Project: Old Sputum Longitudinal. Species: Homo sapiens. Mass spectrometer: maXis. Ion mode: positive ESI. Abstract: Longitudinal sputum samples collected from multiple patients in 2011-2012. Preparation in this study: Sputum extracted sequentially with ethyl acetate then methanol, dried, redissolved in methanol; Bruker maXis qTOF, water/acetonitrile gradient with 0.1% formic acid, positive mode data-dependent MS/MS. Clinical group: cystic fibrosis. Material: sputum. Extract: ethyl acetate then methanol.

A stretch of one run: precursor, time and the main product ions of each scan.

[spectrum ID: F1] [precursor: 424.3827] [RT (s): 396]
"m/e","Relative"
"136.923","100"
"124.998","89"
"192.956","76"
"128.031","73"
"280.073","73"
"254.006","71"
"342.231","69"
"421.196","69"
"107.075","62"
"119.945","62"
"246.981","62"
"165.124","61"
"339.235","61"
"137.129","60"
$$$$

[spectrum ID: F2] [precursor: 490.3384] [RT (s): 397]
"m/e","Relative"
"445.267","100"
"320.326","86"
"318.309","81"
"336.322","77"
"338.339","46"
"155.006","39"
"371.224","39"
"447.280","34"
"365.297","29"
"315.275","29"
"446.265","23"
"91.046","22"
"109.096","22"
"176.984","22"
$$$$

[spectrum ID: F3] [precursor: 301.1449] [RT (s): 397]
"m/e","Relative"
"136.926","100"
"154.935","46"
"190.969","32"
"112.984","30"
"259.107","27"
"212.225","27"
"245.226","26"
"186.998","26"
"228.977","25"
"83.054","24"
"230.944","24"
"138.961","24"
"152.979","24"
"192.951","24"
$$$$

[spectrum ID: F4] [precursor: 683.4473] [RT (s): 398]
"m/e","Relative"
"353.263","100"
"327.191","55"
"399.219","55"
"354.264","44"
"401.262","40"
"403.273","37"
"325.664","31"
"326.217","31"
"400.868","31"
"335.868","30"
"413.271","29"
"325.211","29"
"592.336","29"
"328.193","28"
$$$$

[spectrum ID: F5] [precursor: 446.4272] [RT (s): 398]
"m/e","Relative"
"384.382","100"
"385.383","27"
"146.111","21"
"322.352","19"
"102.088","16"
"391.676","14"
"425.223","14"
"428.404","14"
"172.950","14"
"380.255","14"
"373.215","13"
"317.126","13"
"340.357","13"
"367.243","13"
$$$$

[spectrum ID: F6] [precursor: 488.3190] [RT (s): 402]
"m/e","Relative"
"445.267","100"
"320.326","44"
"176.985","37"
"318.312","29"
"446.276","26"
"247.197","24"
"338.348","22"
"447.282","19"
"121.056","17"
"449.283","16"
"177.106","15"
"384.725","15"
"107.044","15"
"427.257","14"
$$$$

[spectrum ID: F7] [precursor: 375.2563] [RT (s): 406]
"m/e","Relative"
"119.006","100"
"104.994","48"
"249.104","46"
"105.067","41"
"113.093","40"
"153.131","38"
"294.122","38"
"187.077","37"
"126.041","36"
"171.080","35"
"340.224","35"
"149.008","35"
"173.068","34"
"287.007","34"
$$$$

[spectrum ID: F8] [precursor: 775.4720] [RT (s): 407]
"m/e","Relative"
"399.213","100"
"400.218","24"
"184.070","18"
"419.179","14"
"313.176","13"
"401.219","9"
"379.281","8"
"159.003","7"
"377.259","6"
"772.634","6"
"263.195","6"
"420.189","6"
"631.565","5"
"98.980","5"
$$$$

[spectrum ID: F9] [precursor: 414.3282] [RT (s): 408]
"m/e","Relative"
"121.060","100"
"331.214","80"
"119.077","62"
"165.083","50"
"247.201","30"
"187.142","30"
"374.011","30"
"104.100","28"
"139.020","28"
"177.112","28"
"289.981","28"
"147.091","27"
"284.280","27"
"184.066","26"
$$$$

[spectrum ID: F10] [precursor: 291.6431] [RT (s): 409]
"m/e","Relative"
"228.973","100"
"184.068","80"
"192.953","79"
"136.925","62"
"132.078","61"
"240.099","60"
"154.942","57"
"158.886","48"
"158.037","47"
"229.962","47"
"167.038","45"
"105.978","43"
"138.954","43"
"149.052","43"
$$$$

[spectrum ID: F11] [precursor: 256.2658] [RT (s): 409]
"m/e","Relative"
"169.965","100"
"136.919","95"
"177.054","93"
"157.967","89"
"102.940","82"
"167.064","78"
"181.100","75"
"214.984","69"
"211.159","36"
"200.998","29"
$$$$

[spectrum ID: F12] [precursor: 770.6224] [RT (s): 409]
"m/e","Relative"
"184.068","100"
"399.216","33"
"185.070","21"
"419.187","12"
"159.003","12"
"415.207","12"
"413.246","10"
"138.940","10"
"395.219","10"
"146.972","8"
"389.273","8"
"420.187","8"
"393.299","8"
"327.955","8"
$$$$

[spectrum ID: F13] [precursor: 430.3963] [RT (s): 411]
"m/e","Relative"
"311.291","100"
"312.296","35"
"428.382","25"
"241.069","17"
"353.197","16"
"120.096","15"
"369.291","15"
"118.913","14"
"369.393","14"
"106.943","14"
"111.113","14"
"266.883","14"
"257.997","13"
"151.109","12"
$$$$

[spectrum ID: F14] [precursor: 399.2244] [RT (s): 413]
"m/e","Relative"
"159.003","100"
"340.364","46"
"332.204","32"
"147.110","29"
"135.077","27"
"240.029","26"
"260.916","24"
"128.105","23"
"383.174","22"
"151.114","22"
"314.182","22"
"354.844","22"
"123.039","22"
"134.082","22"
$$$$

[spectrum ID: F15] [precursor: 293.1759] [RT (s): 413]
"m/e","Relative"
"136.925","100"
"118.916","76"
"162.939","50"
"154.936","45"
"130.992","30"
"44.973","28"
"291.147","28"
"145.025","27"
"138.926","26"
"161.958","24"
"229.974","24"
"180.951","24"
"190.955","24"
"235.001","24"
$$$$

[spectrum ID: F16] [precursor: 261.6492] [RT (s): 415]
"m/e","Relative"
"154.933","100"
"136.925","41"
"145.092","27"
"172.946","26"
"102.920","23"
"140.922","21"
"170.910","21"
"118.914","18"
"189.101","18"
"143.992","17"
"181.095","17"
"133.091","16"
"189.159","16"
"246.999","16"
$$$$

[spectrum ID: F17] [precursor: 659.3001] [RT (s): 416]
"m/e","Relative"
"379.277","100"
"380.282","87"
"600.362","78"
"394.227","75"
"167.051","65"
"507.312","63"
"478.323","62"
"325.219","60"
"377.267","59"
"145.121","57"
"267.117","57"
"349.237","57"
"360.163","57"
"453.306","56"
$$$$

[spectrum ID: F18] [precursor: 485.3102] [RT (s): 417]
"m/e","Relative"
"445.264","100"
"367.186","32"
"286.171","21"
"132.064","19"
"133.079","18"
"111.116","18"
"356.348","18"
"412.720","18"
"288.921","17"
"327.339","17"
"449.076","17"
"205.086","17"
"423.820","17"
"159.004","17"
$$$$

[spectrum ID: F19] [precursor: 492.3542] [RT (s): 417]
"m/e","Relative"
"320.328","100"
"322.338","44"
"176.986","25"
"98.976","24"
"142.020","19"
"338.342","17"
"418.296","16"
"95.076","15"
"323.344","15"
"321.334","14"
"244.041","13"
"296.213","13"
"339.360","13"
"184.063","13"
$$$$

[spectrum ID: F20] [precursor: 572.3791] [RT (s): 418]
"m/e","Relative"
"513.293","100"
"270.274","39"
"465.343","35"
"343.196","32"
"515.302","30"
"331.213","27"
"298.698","26"
"347.217","26"
"422.339","26"
"276.967","25"
"462.224","25"
"146.973","24"
"269.058","24"
"478.316","24"
$$$$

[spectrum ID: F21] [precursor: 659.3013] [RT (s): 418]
"m/e","Relative"
"379.274","100"
"302.243","51"
"341.723","48"
"393.082","48"
"450.266","48"
"233.934","47"
"526.185","47"
"332.223","47"
"305.280","46"
"380.285","46"
"489.265","46"
"155.082","44"
"379.770","43"
"394.239","43"
$$$$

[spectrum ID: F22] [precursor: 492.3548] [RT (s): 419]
"m/e","Relative"
"320.328","100"
"338.336","24"
"322.343","23"
"321.336","13"
"155.004","11"
"339.338","11"
"340.357","10"
"182.157","7"
"123.108","7"
"419.302","7"
"321.374","7"
"470.322","7"
"109.100","6"
"161.053","6"
$$$$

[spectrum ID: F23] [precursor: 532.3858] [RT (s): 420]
"m/e","Relative"
"473.296","100"
"474.302","30"
"104.100","24"
"119.079","21"
"530.402","19"
"228.229","18"
"363.274","9"
"97.097","8"
"478.331","7"
"352.237","7"
"365.267","7"
"392.258","7"
"120.080","7"
"152.047","7"
$$$$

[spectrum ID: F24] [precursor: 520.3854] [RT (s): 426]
"m/e","Relative"
"348.357","100"
"366.377","78"
"367.376","63"
"349.358","51"
"184.069","45"
"346.339","40"
"364.356","40"
"321.205","34"
"474.303","29"
"210.220","28"
"221.227","27"
"224.984","26"
"427.259","25"
"371.774","24"
$$$$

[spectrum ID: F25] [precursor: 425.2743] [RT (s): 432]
"m/e","Relative"
"343.192","100"
"176.041","90"
"290.129","84"
"173.133","83"
"222.119","83"
"188.137","80"
"381.198","80"
"291.093","78"
"331.260","77"
"361.266","74"
"142.084","72"
"181.119","72"
"181.021","71"
"383.353","71"
$$$$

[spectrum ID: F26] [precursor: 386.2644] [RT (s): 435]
"m/e","Relative"
"209.115","100"
"197.111","26"
"210.111","26"
"119.088","26"
"345.274","26"
"287.233","25"
"181.961","24"
"375.764","24"
"295.189","24"
"359.197","24"
"100.913","23"
"283.130","23"
"368.353","23"
"382.298","23"
$$$$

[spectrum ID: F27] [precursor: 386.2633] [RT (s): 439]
"m/e","Relative"
"210.120","100"
"121.096","87"
"313.198","58"
"120.074","55"
"206.120","55"
"276.134","52"
"181.109","50"
"368.389","49"
"329.189","46"
"149.006","45"
"338.165","45"
"116.963","45"
"176.102","45"
"244.168","43"
$$$$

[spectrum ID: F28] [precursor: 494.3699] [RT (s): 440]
"m/e","Relative"
"322.345","100"
"340.354","23"
"323.352","19"
"420.321","19"
"324.351","17"
"155.006","16"
"476.343","10"
"230.089","8"
"425.190","8"
"245.226","8"
"321.085","8"
"395.287","8"
"125.007","8"
"198.050","8"
$$$$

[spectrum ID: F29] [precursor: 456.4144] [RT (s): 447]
"m/e","Relative"
"283.258","100"
"200.196","99"
"284.262","31"
"256.257","31"
"268.807","28"
"144.096","28"
"227.199","28"
"115.911","25"
"401.078","25"
"310.188","23"
"417.084","20"
"219.238","20"
"250.989","20"
"210.966","19"
$$$$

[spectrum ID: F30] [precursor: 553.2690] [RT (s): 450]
"m/e","Relative"
"184.068","100"
"504.341","61"
"478.325","45"
"551.409","43"
"295.194","40"
"155.006","32"
"223.123","28"
"230.995","28"
"464.353","28"
"538.501","27"
"119.084","27"
"505.366","27"
"297.194","27"
"337.277","27"
$$$$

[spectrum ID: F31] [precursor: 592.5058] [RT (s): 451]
"m/e","Relative"
"298.304","100"
"590.348","60"
"165.175","55"
"339.275","54"
"353.261","53"
"340.287","46"
"583.908","41"
"285.133","39"
"298.183","38"
"191.181","37"
"147.980","36"
"396.162","36"
"478.358","36"
"549.331","35"
$$$$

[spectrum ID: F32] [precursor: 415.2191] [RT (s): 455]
"m/e","Relative"
"136.928","100"
"313.204","72"
"390.126","61"
"413.322","48"
"123.110","45"
"253.109","38"
"295.192","37"
"288.201","36"
"331.210","36"
"300.241","34"
"324.327","34"
"157.071","33"
"228.977","33"
"209.086","33"
$$$$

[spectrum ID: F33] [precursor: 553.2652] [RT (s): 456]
"m/e","Relative"
"295.190","100"
"426.878","96"
"478.324","89"
"135.079","85"
"229.109","80"
"504.374","74"
"378.283","73"
"314.217","72"
"362.273","72"
"354.241","69"
"193.081","68"
"504.345","67"
"389.262","66"
"451.348","65"
$$$$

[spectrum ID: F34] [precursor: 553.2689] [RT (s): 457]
"m/e","Relative"
"478.325","100"
"339.214","61"
"370.327","61"
"313.184","55"
"331.211","54"
"419.193","51"
"264.274","48"
"369.335","47"
"338.209","45"
"420.256","45"
"421.268","45"
"419.162","45"
"361.176","43"
"341.238","42"
$$$$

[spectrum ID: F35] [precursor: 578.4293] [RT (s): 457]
"m/e","Relative"
"104.097","100"
"339.209","95"
"576.503","83"
"301.217","74"
"478.321","55"
"370.020","51"
"321.202","51"
"504.341","48"
"357.236","46"
"411.255","46"
"401.784","45"
"481.284","43"
"385.307","42"
"363.262","41"
$$$$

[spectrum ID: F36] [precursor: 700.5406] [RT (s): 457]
"m/e","Relative"
"184.068","100"
"337.274","16"
"561.521","15"
"562.522","11"
"659.294","11"
"339.278","10"
"416.220","9"
"478.332","9"
"364.260","9"
"660.286","8"
"353.261","7"
"504.331","7"
"369.274","7"
"638.300","7"
$$$$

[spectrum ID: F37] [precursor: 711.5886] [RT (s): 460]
"m/e","Relative"
"353.263","100"
"381.294","82"
"379.279","38"
"354.268","27"
"184.067","24"
"382.299","17"
"380.283","14"
"378.286","5"
"185.072","4"
"364.270","4"
"186.072","4"
"708.542","4"
"355.267","4"
"383.305","4"
$$$$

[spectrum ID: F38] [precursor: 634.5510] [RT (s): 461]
"m/e","Relative"
"581.239","100"
"353.263","74"
"525.178","49"
"582.246","49"
"304.256","35"
"354.267","26"
"393.086","18"
"337.018","13"
"305.256","11"
"526.180","10"
"327.217","9"
"355.254","9"
"583.249","9"
"449.147","8"
$$$$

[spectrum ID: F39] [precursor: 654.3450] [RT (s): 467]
"m/e","Relative"
"637.302","100"
"349.206","98"
"581.240","88"
"582.249","76"
"638.305","63"
"264.265","26"
"343.184","21"
"350.218","21"
"433.165","16"
"330.226","16"
"366.150","16"
"526.179","16"
"317.317","16"
"87.964","15"
$$$$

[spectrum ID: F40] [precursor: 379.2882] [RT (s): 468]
"m/e","Relative"
"130.996","100"
"339.212","85"
"340.216","77"
"357.224","66"
"112.982","63"
"227.042","50"
"113.025","49"
"149.008","47"
"199.003","47"
"367.312","46"
"335.168","45"
"135.107","44"
"376.312","44"
"123.108","44"
$$$$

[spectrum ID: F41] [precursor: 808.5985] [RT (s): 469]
"m/e","Relative"
"184.068","100"
"104.098","6"
"625.512","6"
"806.576","5"
"426.292","5"
"805.539","4"
"635.443","4"
"662.542","4"
"368.194","4"
"182.232","4"
"201.117","4"
"285.227","4"
"449.203","4"
"507.408","4"
$$$$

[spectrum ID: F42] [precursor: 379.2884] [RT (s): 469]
"m/e","Relative"
"339.213","100"
"321.204","44"
"360.258","39"
"322.211","37"
"357.232","35"
"337.196","32"
"289.114","30"
"112.019","29"
"111.110","26"
"80.104","25"
"264.264","25"
"232.040","24"
"340.224","24"
"124.994","23"
$$$$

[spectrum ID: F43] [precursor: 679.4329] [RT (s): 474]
"m/e","Relative"
"478.329","100"
"659.284","65"
"331.210","63"
"184.072","60"
"660.285","55"
"479.331","51"
"82.907","48"
"211.096","48"
"581.234","47"
"285.178","45"
"371.300","45"
"293.205","45"
"514.513","43"
"311.205","42"
$$$$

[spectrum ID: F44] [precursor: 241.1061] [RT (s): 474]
"m/e","Relative"
"130.992","100"
"212.129","55"
"225.098","47"
"146.971","42"
"210.103","41"
"148.993","40"
"198.106","39"
"112.991","38"
"101.964","37"
"98.963","30"
"195.099","27"
"92.969","25"
"226.132","22"
"113.059","12"
$$$$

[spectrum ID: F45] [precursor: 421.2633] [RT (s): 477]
"m/e","Relative"
"153.051","100"
"339.221","58"
"155.009","52"
"399.259","47"
"263.058","44"
"331.209","44"
"313.191","43"
"348.353","43"
"253.162","43"
"309.124","43"
"361.236","43"
"357.230","42"
"166.055","40"
"264.153","40"
$$$$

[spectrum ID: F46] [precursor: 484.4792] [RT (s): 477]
"m/e","Relative"
"228.227","100"
"283.259","67"
"311.288","40"
"255.227","33"
"425.372","33"
"200.194","33"
"229.231","32"
"256.257","27"
"451.677","24"
"482.263","22"
"307.143","21"
"440.391","21"
"227.192","20"
"338.220","20"
$$$$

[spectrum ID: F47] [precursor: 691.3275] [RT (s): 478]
"m/e","Relative"
"335.218","100"
"381.293","84"
"184.072","58"
"478.322","52"
"325.269","45"
"485.212","44"
"574.074","39"
"138.043","37"
"423.784","36"
"301.213","36"
"332.289","36"
"378.790","36"
"476.330","36"
"564.518","35"
$$$$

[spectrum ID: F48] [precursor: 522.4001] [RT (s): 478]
"m/e","Relative"
"350.375","100"
"368.388","49"
"369.385","33"
"155.009","28"
"448.353","27"
"331.162","25"
"520.253","24"
"351.380","22"
"299.062","21"
"447.379","20"
"285.287","20"
"402.758","20"
"378.790","19"
"467.199","19"
$$$$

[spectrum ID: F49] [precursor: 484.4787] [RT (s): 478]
"m/e","Relative"
"228.227","100"
"283.258","65"
"484.472","58"
"200.195","34"
"229.226","27"
"311.289","27"
"256.263","25"
"284.285","25"
"102.082","22"
"284.259","22"
"425.359","20"
"482.265","19"
"257.258","18"
"239.182","16"
$$$$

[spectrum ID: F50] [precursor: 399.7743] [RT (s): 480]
"m/e","Relative"
"340.219","100"
"291.258","76"
"321.200","69"
"159.112","62"
"357.241","62"
"385.335","59"
"398.203","58"
"397.279","53"
"106.070","53"
"211.130","53"
"338.341","52"
"339.168","52"
"337.204","49"
"301.224","48"
$$$$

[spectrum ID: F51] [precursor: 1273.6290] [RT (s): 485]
"m/e","Relative"
"637.306","100"
"639.327","28"
"638.306","20"
"732.559","17"
"792.583","17"
"450.224","15"
"782.600","15"
"581.237","15"
"756.550","15"
"581.294","13"
"728.529","13"
"437.211","12"
"783.591","12"
"575.252","11"
$$$$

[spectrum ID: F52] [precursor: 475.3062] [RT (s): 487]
"m/e","Relative"
"307.105","100"
"363.168","80"
"251.043","43"
"364.175","26"
"173.126","18"
"308.108","15"
"347.266","12"
"244.171","11"
"155.001","11"
"366.195","11"
"420.228","11"
"82.909","10"
"428.317","10"
"288.160","10"
$$$$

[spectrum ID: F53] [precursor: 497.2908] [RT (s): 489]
"m/e","Relative"
"441.213","100"
"357.239","34"
"441.252","34"
"269.127","31"
"234.017","30"
"372.270","30"
"313.196","30"
"277.117","29"
"270.274","28"
"443.248","28"
"381.299","27"
"185.120","26"
"322.341","26"
"367.259","26"
$$$$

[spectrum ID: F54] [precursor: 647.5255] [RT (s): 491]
"m/e","Relative"
"184.068","100"
"339.213","15"
"365.298","14"
"634.435","12"
"367.284","12"
"334.211","10"
"184.125","10"
"333.124","10"
"586.410","10"
"186.077","10"
"103.851","9"
"566.483","9"
"185.071","9"
"366.305","9"
$$$$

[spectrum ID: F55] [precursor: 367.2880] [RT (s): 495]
"m/e","Relative"
"145.095","100"
"339.215","96"
"190.126","95"
"125.091","66"
"112.985","61"
"149.130","60"
"130.999","56"
"113.989","53"
"197.052","53"
"133.093","52"
"175.136","52"
"180.039","52"
"109.091","49"
"241.186","49"
$$$$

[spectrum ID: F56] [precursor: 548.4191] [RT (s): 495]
"m/e","Relative"
"376.391","100"
"394.400","61"
"377.393","53"
"530.395","35"
"474.371","26"
"531.399","19"
"184.067","18"
"313.201","16"
"155.003","16"
"183.169","14"
"478.328","14"
"378.399","13"
"395.407","12"
"367.197","10"
$$$$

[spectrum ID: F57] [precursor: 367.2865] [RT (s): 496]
"m/e","Relative"
"271.250","100"
"304.215","78"
"339.220","71"
"335.219","67"
"361.282","63"
"341.244","62"
"144.167","59"
"313.251","58"
"121.094","57"
"348.220","57"
"360.231","54"
"112.985","53"
"205.973","53"
"283.194","51"
$$$$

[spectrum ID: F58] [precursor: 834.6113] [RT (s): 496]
"m/e","Relative"
"184.068","100"
"492.472","80"
"493.481","45"
"832.577","43"
"236.230","25"
"264.267","23"
"474.460","22"
"475.466","21"
"773.503","21"
"494.480","19"
"775.530","16"
"816.582","15"
"830.565","14"
"776.585","14"
$$$$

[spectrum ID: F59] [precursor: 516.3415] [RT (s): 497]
"m/e","Relative"
"266.135","100"
"456.312","56"
"132.994","37"
"322.196","37"
"124.994","36"
"319.195","36"
"112.016","35"
"190.115","34"
"451.307","33"
"236.236","33"
"274.741","32"
"513.410","32"
"230.116","32"
"279.849","32"
$$$$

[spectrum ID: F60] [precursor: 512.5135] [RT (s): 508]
"m/e","Relative"
"256.260","100"
"283.259","97"
"284.262","29"
"257.262","25"
"274.268","13"
"191.173","7"
"478.331","7"
"285.261","7"
"412.769","6"
"273.071","5"
"286.184","5"
"102.085","5"
"225.877","5"
"160.982","5"
$$$$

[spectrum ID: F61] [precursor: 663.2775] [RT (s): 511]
"m/e","Relative"
"643.286","100"
"184.070","53"
"644.309","34"
"660.275","32"
"661.537","29"
"660.415","24"
"480.800","23"
"168.066","22"
"439.232","21"
"293.174","21"
"621.370","20"
"408.778","20"
"366.135","19"
"660.344","19"
$$$$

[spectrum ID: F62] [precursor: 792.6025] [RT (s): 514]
"m/e","Relative"
"184.068","100"
"605.545","18"
"173.073","15"
"733.508","10"
"186.069","8"
"607.543","7"
"654.559","7"
"185.073","7"
"174.083","5"
"735.532","5"
"789.614","5"
"606.555","5"
"788.604","4"
"736.524","4"
$$$$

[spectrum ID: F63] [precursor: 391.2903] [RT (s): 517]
"m/e","Relative"
"149.017","100"
"150.021","32"
"345.337","18"
"122.022","17"
"241.100","15"
"60.910","15"
"168.043","15"
"192.967","14"
"180.961","13"
"269.186","13"
"303.184","13"
"311.176","13"
"88.864","12"
"265.273","12"
$$$$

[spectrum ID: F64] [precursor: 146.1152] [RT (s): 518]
"m/e","Relative"
"131.053","100"
"97.985","69"
"132.059","59"
"103.948","48"
$$$$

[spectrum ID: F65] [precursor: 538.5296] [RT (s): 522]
"m/e","Relative"
"256.262","100"
"478.326","92"
"309.275","87"
"310.277","47"
"298.316","36"
"321.207","35"
"257.265","33"
"419.767","33"
"231.207","31"
"370.258","31"
"255.151","30"
"441.294","30"
"236.126","30"
"264.263","30"
$$$$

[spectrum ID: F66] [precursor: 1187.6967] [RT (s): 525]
"m/e","Relative"
"567.369","100"
"569.383","92"
"568.368","52"
"327.155","13"
"571.387","12"
"277.178","10"
"782.573","9"
"882.644","8"
"564.375","7"
"402.841","7"
"562.506","7"
"501.174","7"
"561.770","7"
"574.555","7"
$$$$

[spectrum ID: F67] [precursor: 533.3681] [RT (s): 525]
"m/e","Relative"
"186.070","100"
"264.262","90"
"520.508","58"
"204.083","57"
"168.058","53"
"138.047","51"
"313.204","37"
"144.176","35"
"533.374","35"
"390.239","34"
"487.756","34"
"96.041","33"
"184.071","33"
"369.756","33"
$$$$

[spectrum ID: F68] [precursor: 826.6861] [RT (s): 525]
"m/e","Relative"
"184.067","100"
"647.486","12"
"185.069","11"
"643.290","10"
"824.625","9"
"101.051","9"
"400.270","9"
"360.333","8"
"691.899","8"
"206.087","8"
"771.533","7"
"413.278","7"
"409.215","7"
"163.137","7"
$$$$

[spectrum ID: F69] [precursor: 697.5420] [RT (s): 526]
"m/e","Relative"
"638.446","100"
"639.457","58"
"184.068","51"
"360.321","50"
"514.460","42"
"504.334","33"
"478.324","31"
"643.279","26"
"530.391","25"
"194.954","24"
"515.465","23"
"357.213","22"
"286.154","21"
"341.219","19"
$$$$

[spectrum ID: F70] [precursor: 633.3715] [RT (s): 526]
"m/e","Relative"
"621.309","100"
"168.055","31"
"163.102","26"
"568.368","21"
"267.104","19"
"292.153","18"
"509.191","18"
"264.256","16"
"308.165","16"
"396.323","16"
"414.270","16"
"180.111","15"
"308.141","15"
"567.369","15"
$$$$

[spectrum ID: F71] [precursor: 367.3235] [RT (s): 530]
"m/e","Relative"
"116.976","100"
"130.996","93"
"122.039","80"
"364.096","76"
"265.110","74"
"323.216","73"
"99.036","71"
"285.283","71"
"258.175","70"
"315.024","66"
"138.045","64"
"235.128","63"
"242.272","56"
"336.319","53"
$$$$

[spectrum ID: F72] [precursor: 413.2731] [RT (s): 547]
"m/e","Relative"
"189.011","100"
"337.203","38"
"301.137","34"
"184.072","29"
"295.181","21"
"105.065","20"
"319.200","20"
"340.217","20"
"163.008","19"
"323.235","19"
"151.068","19"
"190.019","19"
"181.019","18"
"97.959","18"
$$$$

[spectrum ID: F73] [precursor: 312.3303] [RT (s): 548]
"m/e","Relative"
"102.086","100"
"201.134","55"
"209.800","53"
"149.120","51"
"116.100","50"
"256.275","50"
"130.119","45"
"77.028","44"
"120.902","43"
"107.079","42"
"91.990","41"
"144.133","40"
"99.073","38"
"154.887","38"
$$$$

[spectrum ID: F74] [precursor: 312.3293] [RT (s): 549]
"m/e","Relative"
"299.152","100"
"168.056","98"
"298.141","84"
"99.069","81"
"211.107","81"
"214.212","81"
"102.084","79"
"127.031","78"
"183.106","78"
"285.842","71"
"121.022","70"
"267.748","65"
"161.098","59"
"130.117","56"
$$$$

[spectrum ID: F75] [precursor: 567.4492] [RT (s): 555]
"m/e","Relative"
"279.187","100"
"248.126","85"
"266.133","81"
"329.167","79"
"313.176","68"
"330.176","34"
"202.118","29"
"314.181","24"
"284.290","23"
"280.188","23"
"277.170","23"
"230.116","18"
"249.128","18"
"372.193","18"
$$$$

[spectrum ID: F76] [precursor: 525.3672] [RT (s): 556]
"m/e","Relative"
"313.176","100"
"285.146","46"
"484.129","18"
"314.176","18"
"321.247","15"
"194.097","14"
"104.096","13"
"105.886","13"
"340.286","13"
"263.197","13"
"522.503","13"
"523.400","13"
"264.205","12"
"316.247","12"
$$$$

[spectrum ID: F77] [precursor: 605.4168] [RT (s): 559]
"m/e","Relative"
"545.371","100"
"322.163","61"
"225.070","57"
"227.078","35"
"381.152","33"
"343.226","33"
"494.268","33"
"206.193","32"
"349.148","32"
"489.303","32"
"169.188","31"
"184.071","31"
"285.102","31"
"546.398","31"
$$$$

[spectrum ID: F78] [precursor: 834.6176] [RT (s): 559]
"m/e","Relative"
"184.068","100"
"831.585","23"
"334.127","23"
"775.522","22"
"441.298","18"
"219.179","17"
"774.823","17"
"409.240","16"
"306.130","15"
"830.580","15"
"185.068","15"
"367.278","15"
"421.363","15"
"417.049","14"
$$$$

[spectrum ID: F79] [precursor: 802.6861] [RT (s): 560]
"m/e","Relative"
"184.069","100"
"747.490","22"
"361.272","17"
"800.648","11"
"799.644","11"
"185.074","10"
"219.168","10"
"385.267","9"
"623.506","8"
"389.301","8"
"186.223","8"
"781.559","7"
"146.979","7"
"222.090","7"
$$$$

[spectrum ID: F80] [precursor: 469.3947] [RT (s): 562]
"m/e","Relative"
"367.800","100"
"150.032","94"
"270.195","87"
"126.035","85"
"135.033","84"
"335.809","78"
"266.984","76"
"242.858","73"
"253.264","73"
"142.051","70"
"150.079","70"
"172.107","70"
"202.015","69"
"264.267","69"
$$$$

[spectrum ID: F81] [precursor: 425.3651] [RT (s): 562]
"m/e","Relative"
"109.091","100"
"306.993","92"
"130.997","87"
"275.090","80"
"172.104","79"
"189.008","79"
"165.080","67"
"186.998","67"
"288.786","64"
"200.880","62"
"135.961","59"
"192.970","56"
"226.084","54"
"264.868","52"
$$$$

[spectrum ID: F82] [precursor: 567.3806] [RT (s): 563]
"m/e","Relative"
"329.172","100"
"309.273","65"
"181.055","57"
"284.293","50"
"313.179","50"
"331.177","47"
"216.144","45"
"113.126","44"
"184.074","44"
"164.010","41"
"265.280","38"
"327.154","37"
"330.182","37"
"314.197","35"
$$$$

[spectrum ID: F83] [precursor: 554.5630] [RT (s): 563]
"m/e","Relative"
"311.294","100"
"313.175","82"
"270.272","73"
"283.257","35"
"355.077","30"
"298.306","27"
"339.227","27"
"238.863","26"
"297.276","26"
"379.415","26"
"331.007","25"
"552.384","25"
"284.263","24"
"552.631","24"
$$$$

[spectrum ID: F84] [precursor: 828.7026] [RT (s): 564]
"m/e","Relative"
"184.068","100"
"185.071","11"
"826.658","8"
"441.299","8"
"627.523","8"
"125.125","7"
"195.096","7"
"355.185","7"
"825.651","7"
"98.855","7"
"766.626","7"
"201.159","6"
"380.232","6"
"502.338","6"
$$$$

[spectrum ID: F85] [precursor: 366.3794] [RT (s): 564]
"m/e","Relative"
"284.290","100"
"124.030","15"
"149.127","15"
"345.256","14"
"194.019","14"
"285.293","14"
"196.053","13"
"200.195","13"
"203.046","12"
"251.885","12"
"233.959","11"
"364.298","10"
"144.131","10"
"325.312","9"
$$$$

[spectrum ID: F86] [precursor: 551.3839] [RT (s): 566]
"m/e","Relative"
"313.178","100"
"311.292","69"
"270.276","48"
"311.162","47"
"312.303","30"
"120.990","27"
"370.246","25"
"366.352","23"
"308.253","22"
"280.186","22"
"400.048","21"
"476.313","21"
"274.180","21"
"142.930","20"
$$$$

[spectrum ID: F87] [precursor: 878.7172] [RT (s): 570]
"m/e","Relative"
"184.069","100"
"808.578","25"
"876.695","23"
"376.189","22"
"92.003","21"
"305.983","21"
"534.527","20"
"487.323","19"
"356.710","19"
"185.074","18"
"542.364","17"
"175.092","17"
"549.252","17"
"307.079","17"
$$$$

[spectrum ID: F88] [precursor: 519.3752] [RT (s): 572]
"m/e","Relative"
"250.137","100"
"408.235","51"
"360.285","38"
"505.174","34"
"277.101","33"
"463.338","32"
"192.107","32"
"215.145","32"
"235.163","31"
"407.236","31"
"358.286","30"
"375.190","30"
"265.267","29"
"296.139","29"
$$$$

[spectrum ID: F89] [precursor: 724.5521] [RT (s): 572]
"m/e","Relative"
"184.068","100"
"664.470","23"
"185.073","20"
"665.468","16"
"540.480","16"
"541.477","11"
"685.233","8"
"683.233","8"
"684.229","8"
"722.563","7"
"390.281","7"
"133.082","6"
"681.477","6"
"587.535","6"
$$$$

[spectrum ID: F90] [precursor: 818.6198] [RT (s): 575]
"m/e","Relative"
"184.067","100"
"816.598","14"
"185.070","11"
"755.493","9"
"759.514","8"
"630.540","8"
"760.515","8"
"748.523","7"
"259.175","7"
"127.143","6"
"164.128","6"
"332.195","6"
"147.980","6"
"279.080","6"
$$$$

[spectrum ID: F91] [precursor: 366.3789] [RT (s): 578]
"m/e","Relative"
"284.290","100"
"285.294","24"
"130.153","4"
"349.174","3"
"227.218","3"
"264.082","3"
"266.285","3"
"184.068","3"
"156.132","3"
"248.825","3"
"141.118","3"
"172.187","3"
"283.063","3"
"302.295","3"
$$$$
